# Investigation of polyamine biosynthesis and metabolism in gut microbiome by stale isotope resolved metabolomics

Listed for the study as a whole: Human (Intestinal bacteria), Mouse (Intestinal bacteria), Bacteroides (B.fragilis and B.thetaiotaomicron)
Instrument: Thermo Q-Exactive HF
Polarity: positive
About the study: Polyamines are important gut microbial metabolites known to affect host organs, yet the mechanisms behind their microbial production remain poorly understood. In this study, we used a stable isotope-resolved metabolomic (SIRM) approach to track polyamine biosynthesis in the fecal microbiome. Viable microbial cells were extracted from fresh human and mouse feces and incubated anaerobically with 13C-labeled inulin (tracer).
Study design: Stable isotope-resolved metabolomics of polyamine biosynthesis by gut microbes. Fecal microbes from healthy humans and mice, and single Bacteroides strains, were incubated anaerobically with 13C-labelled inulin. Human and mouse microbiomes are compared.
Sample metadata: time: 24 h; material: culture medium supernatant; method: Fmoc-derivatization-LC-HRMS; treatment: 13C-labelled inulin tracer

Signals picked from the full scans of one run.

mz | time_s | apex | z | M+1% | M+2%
89.060 | 536 | 2.8e6 | - | - | -
130.155 | 536 | 1.8e6 | - | - | -
136.021 | 537 | 1.8e6 | - | - | -
102.092 | 537 | 7.0e5 | - | - | -
149.064 | 537 | 6.9e5 | - | - | -
130.199 | 537 | 6.1e5 | - | - | -
178.077 | 538 | 1.9e6 | - | - | -
79.055 | 538 | 1.6e6 | - | - | -
364.094 | 538 | 1.2e6 | - | - | -
101.096 | 538 | 1.3e6 | - | - | -
102.128 | 538 | 1.8e6 | - | - | -
116.034 | 538 | 7.5e5 | - | - | -
87.081 | 539 | 8.1e5 | - | - | -
357.180 | 539 | 5.7e5 | 1 | 29 | -
337.200 | 539 | 5.0e5 | - | - | -
88.113 | 539 | 1.5e6 | - | - | -
349.124 | 539 | 2.4e6 | - | - | -
328.144 | 539 | 1.3e6 | 1 | 12 | -
372.200 | 540 | 1.1e6 | - | - | -
81.070 | 540 | 2.0e6 | - | - | -
89.060 | 541 | 2.6e6 | - | - | -
280.162 | 541 | 6.9e5 | - | - | -
124.087 | 542 | 5.0e5 | - | - | -
136.021 | 542 | 1.7e6 | - | - | -
130.199 | 542 | 7.0e5 | 1 | 8 | -
111.117 | 543 | 1.4e6 | 1 | 10 | -
101.096 | 543 | 1.4e6 | - | - | -
298.245 | 543 | 4.9e5 | - | - | -
279.232 | 543 | 2.3e6 | 1 | 21 | -
102.128 | 543 | 1.7e6 | - | - | -
80.050 | 543 | 1.3e6 | - | - | -
315.253 | 543 | 1.0e6 | 1 | 24 | -
88.076 | 543 | 5.3e5 | - | - | -
114.092 | 543 | 2.7e6 | - | - | -
130.119 | 543 | 6.9e5 | - | - | -
183.080 | 544 | 2.6e6 | - | - | -
297.242 | 544 | 2.5e6 | - | - | -
129.127 | 544 | 2.1e6 | 1 | 8 | -
118.065 | 544 | 1.0e6 | - | - | -
415.186 | 544 | 7.6e5 | - | - | -
102.128 | 544 | 1.7e6 | - | - | -
139.112 | 544 | 1.5e6 | - | - | -
91.039 | 544 | 1.5e6 | - | - | -
337.234 | 544 | 1.2e6 | - | - | -
193.101 | 544 | 5.8e5 | - | - | -
130.121 | 544 | 5.3e5 | - | - | -
89.060 | 545 | 2.5e6 | - | - | -
81.070 | 545 | 1.8e6 | - | - | -
130.154 | 545 | 1.7e6 | - | - | -
131.157 | 545 | 7.3e5 | - | - | -
101.096 | 545 | 1.3e6 | - | - | -
100.084 | 545 | 5.5e5 | - | - | -
186.185 | 545 | 4.9e5 | - | - | -
130.199 | 545 | 6.5e5 | - | - | -
121.065 | 546 | 6.5e5 | 1 | 6 | -
88.113 | 546 | 1.5e6 | - | - | -
360.084 | 546 | 9.5e5 | 1 | 24 | -
376.058 | 546 | 9.1e5 | 1 | 24 | -
130.118 | 546 | 6.3e5 | - | - | -
114.092 | 547 | 2.9e6 | - | - | -
102.128 | 547 | 1.7e6 | - | - | -
136.021 | 547 | 1.6e6 | - | - | -
275.258 | 547 | 5.2e5 | - | - | -
104.050 | 547 | 1.7e6 | 1 | 9 | -
198.185 | 547 | 5.6e5 | - | - | -
81.070 | 547 | 2.0e6 | - | - | -
83.086 | 547 | 6.1e5 | - | - | -
123.117 | 547 | 4.9e5 | 1 | 8 | -
89.060 | 548 | 2.4e6 | - | - | -
88.113 | 548 | 1.6e6 | - | - | -
81.070 | 548 | 1.9e6 | - | - | -
131.157 | 548 | 8.0e5 | - | - | -
124.087 | 548 | 5.2e5 | - | - | -
383.160 | 549 | 8.8e5 | 1 | 27 | -
130.199 | 549 | 6.9e5 | - | - | -
130.154 | 550 | 1.9e6 | - | - | -
80.050 | 550 | 1.3e6 | - | - | -
101.096 | 550 | 1.2e6 | - | - | -
130.165 | 551 | 1.5e6 | - | - | -
89.060 | 551 | 2.5e6 | - | - | -
104.050 | 551 | 1.8e6 | - | - | -
136.021 | 551 | 1.7e6 | - | - | -
130.120 | 551 | 5.8e5 | - | - | -
80.050 | 551 | 1.4e6 | - | - | -
114.092 | 552 | 2.7e6 | - | - | -
81.070 | 552 | 1.8e6 | - | - | -
130.199 | 552 | 6.7e5 | - | - | -
124.087 | 552 | 5.3e5 | - | - | -
79.055 | 553 | 1.6e6 | - | - | -
102.128 | 553 | 1.7e6 | - | - | -
91.039 | 553 | 1.5e6 | - | - | -
81.070 | 554 | 2.0e6 | - | - | -
302.269 | 554 | 1.0e6 | 1 | 20 | -
88.113 | 554 | 1.6e6 | - | - | -
115.112 | 555 | 9.4e5 | - | - | -
227.200 | 555 | 8.1e5 | 1 | 15 | -
114.092 | 557 | 2.3e6 | - | - | -
163.039 | 557 | 6.3e5 | - | - | -
124.087 | 557 | 4.9e5 | - | - | -
89.060 | 557 | 2.4e6 | - | - | -
136.021 | 557 | 1.8e6 | - | - | -
80.050 | 557 | 1.5e6 | - | - | -
111.117 | 558 | 1.5e6 | - | - | -
104.050 | 558 | 1.3e6 | - | - | -
101.096 | 558 | 1.3e6 | - | - | -
118.065 | 559 | 1.1e6 | - | - | -
131.157 | 559 | 8.2e5 | - | - | -
104.050 | 559 | 2.0e6 | - | - | -
81.070 | 559 | 1.9e6 | - | - | -
79.055 | 559 | 1.4e6 | - | - | -
111.117 | 561 | 2.8e6 | - | - | -
199.169 | 561 | 2.3e6 | 1 | 14 | -
357.278 | 561 | 1.0e6 | - | - | -
114.092 | 561 | 2.8e6 | 1 | 10 | -
102.128 | 561 | 2.0e6 | - | - | -
89.060 | 561 | 2.7e6 | - | - | -
130.154 | 561 | 1.9e6 | - | - | -
130.119 | 562 | 6.6e5 | 1 | 7 | -
136.021 | 562 | 1.7e6 | - | - | -
81.070 | 563 | 2.0e6 | - | - | -
101.096 | 563 | 1.3e6 | - | - | -
115.112 | 564 | 9.3e5 | - | - | -
116.053 | 564 | 1.6e6 | - | - | -
80.050 | 564 | 1.6e6 | - | - | -
88.113 | 564 | 1.8e6 | - | - | -
124.087 | 564 | 5.3e5 | - | - | -
359.165 | 565 | 1.4e6 | 1 | 17 | 5
224.128 | 565 | 5.3e5 | - | - | -
81.070 | 566 | 1.9e6 | - | - | -
136.021 | 566 | 1.7e6 | - | - | -
116.053 | 566 | 1.6e6 | - | - | -
89.060 | 567 | 2.4e6 | - | - | -
131.156 | 567 | 9.2e5 | - | - | -
302.269 | 567 | 2.4e6 | 1 | 21 | 1
149.045 | 567 | 5.6e5 | - | - | -
114.092 | 567 | 2.8e6 | - | - | -
130.199 | 567 | 7.1e5 | - | - | -
129.127 | 567 | 6.3e5 | - | - | -
149.096 | 567 | 5.1e5 | - | - | -
127.112 | 568 | 8.2e5 | - | - | -
130.164 | 569 | 1.9e6 | - | - | -
130.119 | 569 | 7.1e5 | 1 | 10 | -
102.128 | 569 | 1.9e6 | - | - | -
80.050 | 570 | 1.4e6 | - | - | -
130.199 | 570 | 6.8e5 | - | - | -
130.121 | 570 | 5.7e5 | 1 | 12 | -
100.076 | 570 | 5.0e5 | - | - | -
116.053 | 571 | 1.5e6 | - | - | -
131.156 | 571 | 9.5e5 | - | - | -
130.198 | 571 | 6.8e5 | - | - | -
88.113 | 571 | 1.7e6 | 1 | 7 | -
81.070 | 572 | 1.8e6 | - | - | -
136.021 | 572 | 1.7e6 | - | - | -
209.153 | 572 | 1.1e6 | - | - | -
131.157 | 572 | 8.0e5 | - | - | -
89.060 | 572 | 2.5e6 | - | - | -
102.128 | 572 | 2.0e6 | - | - | -
104.050 | 572 | 1.8e6 | - | - | -
80.050 | 572 | 1.4e6 | - | - | -
130.155 | 572 | 1.8e6 | - | - | -
130.119 | 572 | 7.1e5 | - | - | -
88.113 | 573 | 1.7e6 | - | - | -
130.154 | 573 | 1.9e6 | - | - | -
130.199 | 573 | 6.7e5 | - | - | -
130.121 | 573 | 5.0e5 | - | - | -
89.060 | 577 | 2.0e6 | - | - | -
85.065 | 577 | 6.4e5 | - | - | -
102.128 | 577 | 2.1e6 | 1 | 7 | -
88.113 | 578 | 2.0e6 | 1 | 6 | -
116.053 | 578 | 1.3e6 | - | - | -
91.039 | 578 | 1.3e6 | - | - | -
80.050 | 578 | 1.3e6 | 1 | 8 | -
114.092 | 578 | 2.3e6 | - | - | -
131.156 | 578 | 1.0e6 | - | - | -
373.303 | 578 | 6.2e5 | - | - | -
115.112 | 579 | 6.8e5 | - | - | -
89.060 | 579 | 1.8e6 | - | - | -
81.070 | 579 | 1.3e6 | - | - | -
114.092 | 580 | 2.4e6 | - | - | -
89.060 | 580 | 2.0e6 | - | - | -
102.128 | 580 | 1.9e6 | - | - | -
88.113 | 580 | 1.7e6 | - | - | -
81.070 | 580 | 1.6e6 | - | - | -
116.053 | 580 | 1.5e6 | - | - | -
104.050 | 580 | 1.4e6 | 1 | 10 | -
130.199 | 580 | 6.4e5 | - | - | -
130.119 | 583 | 5.1e5 | - | - | -
102.128 | 583 | 2.0e6 | - | - | -
88.113 | 583 | 1.7e6 | - | - | -
116.053 | 583 | 1.4e6 | - | - | -
80.050 | 583 | 1.3e6 | - | - | -
131.156 | 583 | 7.6e5 | - | - | -
115.112 | 583 | 7.2e5 | - | - | -
130.154 | 584 | 1.2e6 | - | - | -
130.120 | 584 | 6.2e5 | - | - | -
123.079 | 584 | 5.5e5 | - | - | -
101.060 | 585 | 2.7e6 | - | - | -
114.092 | 586 | 1.6e6 | - | - | -
101.060 | 586 | 2.9e6 | - | - | -
89.060 | 586 | 1.4e6 | - | - | -
102.128 | 586 | 1.2e6 | - | - | -
82.053 | 587 | 1.4e6 | - | - | -
85.040 | 587 | 9.2e5 | - | - | -
81.045 | 587 | 6.1e5 | - | - | -
116.053 | 587 | 1.0e6 | - | - | -
136.021 | 587 | 1.0e6 | - | - | -
79.055 | 588 | 7.3e5 | - | - | -
88.113 | 590 | 1.3e6 | - | - | -
131.156 | 590 | 6.3e5 | - | - | -
102.128 | 590 | 1.4e6 | - | - | -
99.513 | 590 | 5.9e5 | - | - | -
114.092 | 591 | 1.5e6 | - | - | -
171.138 | 591 | 7.5e5 | 1 | 11 | -
89.060 | 591 | 1.3e6 | - | - | -
80.050 | 591 | 7.6e5 | - | - | -
88.113 | 593 | 1.4e6 | - | - | -
102.128 | 593 | 1.5e6 | - | - | -
81.070 | 593 | 1.1e6 | - | - | -
80.050 | 593 | 1.0e6 | - | - | -
116.053 | 593 | 9.4e5 | - | - | -
101.096 | 593 | 8.4e5 | - | - | -
79.055 | 593 | 8.1e5 | - | - | -
507.228 | 593 | 7.1e5 | - | - | -
116.053 | 596 | 1.0e6 | 1 | 3 | -
101.060 | 596 | 3.0e6 | - | - | -
272.128 | 596 | 1.2e6 | 1 | 19 | -
428.446 | 596 | 1.0e6 | 1 | 36 | -
115.112 | 596 | 5.9e5 | - | - | -
130.199 | 596 | 5.5e5 | - | - | -
89.060 | 596 | 1.7e6 | - | - | -
114.092 | 596 | 1.6e6 | - | - | -
79.055 | 596 | 8.3e5 | - | - | -
88.113 | 597 | 1.3e6 | - | - | -
130.155 | 597 | 1.2e6 | - | - | -
136.021 | 598 | 1.2e6 | - | - | -
114.092 | 599 | 1.7e6 | - | - | -
102.128 | 599 | 1.4e6 | - | - | -
373.303 | 599 | 6.5e5 | 1 | 20 | -
89.060 | 599 | 1.6e6 | - | - | -
88.113 | 601 | 9.6e5 | - | - | -
89.060 | 601 | 1.4e6 | - | - | -
88.113 | 602 | 1.2e6 | - | - | -
102.128 | 602 | 1.3e6 | - | - | -
81.070 | 602 | 9.8e5 | - | - | -
101.060 | 602 | 2.6e6 | - | - | -
89.060 | 602 | 1.4e6 | - | - | -
91.039 | 602 | 8.0e5 | - | - | -
81.070 | 604 | 1.0e6 | - | - | -
116.053 | 604 | 1.0e6 | - | - | -
373.303 | 605 | 7.8e5 | 1 | 18 | -
114.092 | 605 | 1.7e6 | - | - | -
102.128 | 605 | 1.5e6 | - | - | -
131.156 | 605 | 7.9e5 | - | - | -
88.113 | 606 | 1.5e6 | 1 | 8 | -
116.053 | 606 | 1.0e6 | - | - | -
114.092 | 607 | 1.6e6 | - | - | -
81.070 | 608 | 9.8e5 | - | - | -
80.050 | 608 | 8.5e5 | - | - | -
101.096 | 608 | 7.4e5 | - | - | -
91.039 | 609 | 7.5e5 | - | - | -
89.060 | 609 | 1.4e6 | - | - | -
88.113 | 610 | 1.2e6 | - | - | -
136.021 | 610 | 1.1e6 | - | - | -
116.053 | 610 | 9.8e5 | - | - | -
131.156 | 610 | 6.7e5 | - | - | -
118.065 | 610 | 6.6e5 | - | - | -
81.070 | 610 | 1.1e6 | - | - | -
80.050 | 611 | 8.4e5 | - | - | -
114.092 | 612 | 1.6e6 | - | - | -
88.113 | 613 | 1.2e6 | - | - | -
123.080 | 613 | 9.4e5 | - | - | -
101.071 | 613 | 5.3e5 | - | - | -
89.060 | 614 | 1.3e6 | - | - | -
136.021 | 614 | 1.1e6 | - | - | -
116.053 | 614 | 8.7e5 | - | - | -
101.096 | 615 | 7.4e5 | - | - | -
80.050 | 616 | 9.0e5 | - | - | -
89.060 | 617 | 1.3e6 | - | - | -
104.050 | 617 | 7.3e5 | - | - | -
99.056 | 618 | 6.1e5 | - | - | -
101.096 | 618 | 8.0e5 | - | - | -
101.060 | 619 | 2.8e6 | - | - | -
91.039 | 619 | 8.7e5 | - | - | -
89.060 | 619 | 1.2e6 | - | - | -
116.071 | 619 | 9.9e5 | 1 | 6 | -
116.053 | 620 | 9.5e5 | - | - | -
136.021 | 620 | 1.1e6 | - | - | -
114.092 | 620 | 1.6e6 | - | - | -
89.060 | 620 | 1.4e6 | - | - | -
102.128 | 620 | 1.3e6 | - | - | -
80.050 | 620 | 8.9e5 | 1 | 9 | -
131.156 | 620 | 7.9e5 | - | - | -
323.211 | 621 | 6.9e5 | 1 | 34 | -
116.053 | 621 | 9.0e5 | - | - | -
130.199 | 622 | 6.3e5 | - | - | -
81.070 | 622 | 9.1e5 | - | - | -
91.039 | 623 | 7.8e5 | - | - | -
101.060 | 624 | 2.6e6 | - | - | -
102.128 | 624 | 1.4e6 | - | - | -
80.050 | 624 | 9.0e5 | - | - | -
81.070 | 625 | 9.4e5 | - | - | -
116.053 | 625 | 8.3e5 | - | - | -
81.070 | 626 | 1.0e6 | - | - | -
204.138 | 626 | 8.2e5 | 1 | 16 | -
131.156 | 626 | 8.1e5 | - | - | -
130.199 | 626 | 6.0e5 | - | - | -
101.060 | 626 | 2.5e6 | - | - | -
114.092 | 626 | 1.7e6 | - | - | -
89.060 | 627 | 1.4e6 | - | - | -
81.070 | 627 | 9.3e5 | - | - | -
114.092 | 628 | 1.8e6 | - | - | -
102.128 | 628 | 1.7e6 | - | - | -
88.113 | 628 | 1.5e6 | - | - | -
80.050 | 628 | 1.0e6 | 1 | 8 | -
81.070 | 628 | 9.8e5 | - | - | -
79.055 | 629 | 7.2e5 | - | - | -
101.096 | 629 | 7.2e5 | - | - | -
88.113 | 630 | 1.4e6 | - | - | -
101.060 | 630 | 2.5e6 | - | - | -
99.056 | 631 | 6.2e5 | - | - | -
89.060 | 632 | 1.3e6 | - | - | -
102.128 | 632 | 1.4e6 | - | - | -
101.060 | 632 | 2.5e6 | - | - | -
80.050 | 632 | 1.0e6 | - | - | -
88.113 | 633 | 1.5e6 | - | - | -
102.128 | 633 | 1.4e6 | - | - | -
101.060 | 634 | 2.5e6 | - | - | -
104.050 | 634 | 1.1e6 | 1 | 13 | -
101.060 | 635 | 2.5e6 | - | - | -
89.060 | 635 | 1.3e6 | - | - | -
130.198 | 636 | 6.0e5 | - | - | -
130.118 | 637 | 6.4e5 | - | - | -
102.128 | 637 | 1.6e6 | - | - | -
131.156 | 637 | 8.8e5 | - | - | -
153.127 | 638 | 1.4e6 | - | - | -
136.021 | 638 | 1.0e6 | - | - | -
88.113 | 639 | 1.7e6 | - | - | -
81.070 | 640 | 9.7e5 | - | - | -
131.157 | 640 | 6.9e5 | - | - | -
116.053 | 642 | 9.9e5 | - | - | -
102.128 | 642 | 1.8e6 | 1 | 8 | -
88.113 | 642 | 1.7e6 | - | - | -
81.070 | 642 | 9.4e5 | - | - | -
101.060 | 643 | 2.4e6 | - | - | -
131.156 | 643 | 8.8e5 | - | - | -
89.060 | 643 | 1.3e6 | - | - | -
80.050 | 643 | 1.1e6 | - | - | -
101.096 | 643 | 7.1e5 | - | - | -
130.200 | 645 | 7.2e5 | - | - | -
88.113 | 645 | 1.8e6 | - | - | -
104.050 | 646 | 8.8e5 | - | - | -
101.060 | 646 | 2.3e6 | - | - | -
102.128 | 646 | 1.8e6 | - | - | -
101.096 | 646 | 6.4e5 | - | - | -
101.096 | 647 | 6.1e5 | - | - | -
130.199 | 648 | 6.7e5 | - | - | -
130.119 | 649 | 8.2e5 | - | - | -
130.165 | 649 | 3.1e6 | 1 | 9 | 3
277.179 | 650 | 6.4e5 | - | - | -
102.128 | 651 | 2.0e6 | - | - | -
88.113 | 651 | 1.8e6 | - | - | -
114.092 | 651 | 1.5e6 | - | - | -
99.513 | 652 | 4.9e5 | - | - | -
89.060 | 653 | 1.1e6 | - | - | -
131.156 | 653 | 1.0e6 | - | - | -
114.092 | 654 | 1.5e6 | - | - | -
79.055 | 654 | 5.6e5 | - | - | -
136.021 | 655 | 8.9e5 | - | - | -
130.119 | 655 | 7.7e5 | - | - | -
130.154 | 655 | 2.3e6 | - | - | -
81.070 | 655 | 8.6e5 | - | - | -
88.113 | 656 | 1.8e6 | - | - | -
130.120 | 656 | 7.7e5 | - | - | -
89.060 | 656 | 1.1e6 | - | - | -
130.198 | 656 | 8.4e5 | - | - | -
102.128 | 657 | 2.0e6 | - | - | -
114.092 | 657 | 1.5e6 | - | - | -
130.119 | 657 | 7.9e5 | - | - | -
130.164 | 658 | 3.1e6 | 1 | 6 | 3
130.165 | 658 | 2.3e6 | 1 | 9 | 4
130.120 | 658 | 5.5e5 | - | - | -
80.050 | 659 | 1.0e6 | - | - | -
131.156 | 659 | 9.0e5 | - | - | -
130.199 | 659 | 8.1e5 | 1 | 8 | -
88.113 | 660 | 1.7e6 | - | - | -
99.081 | 660 | 2.8e6 | - | - | -
101.060 | 660 | 2.0e6 | - | - | -
102.128 | 660 | 1.9e6 | - | - | -
80.050 | 660 | 9.0e5 | - | - | -
89.060 | 661 | 1.0e6 | - | - | -
99.081 | 661 | 2.7e6 | - | - | -
124.087 | 661 | 1.0e6 | - | - | -
81.070 | 662 | 8.1e5 | - | - | -
259.190 | 662 | 7.9e5 | - | - | -
102.128 | 663 | 2.1e6 | - | - | -
131.156 | 663 | 1.1e6 | - | - | -
89.060 | 664 | 1.1e6 | - | - | -
177.164 | 664 | 7.6e5 | 1 | 14 | -
99.513 | 665 | 5.2e5 | - | - | -
88.113 | 666 | 1.9e6 | - | - | -
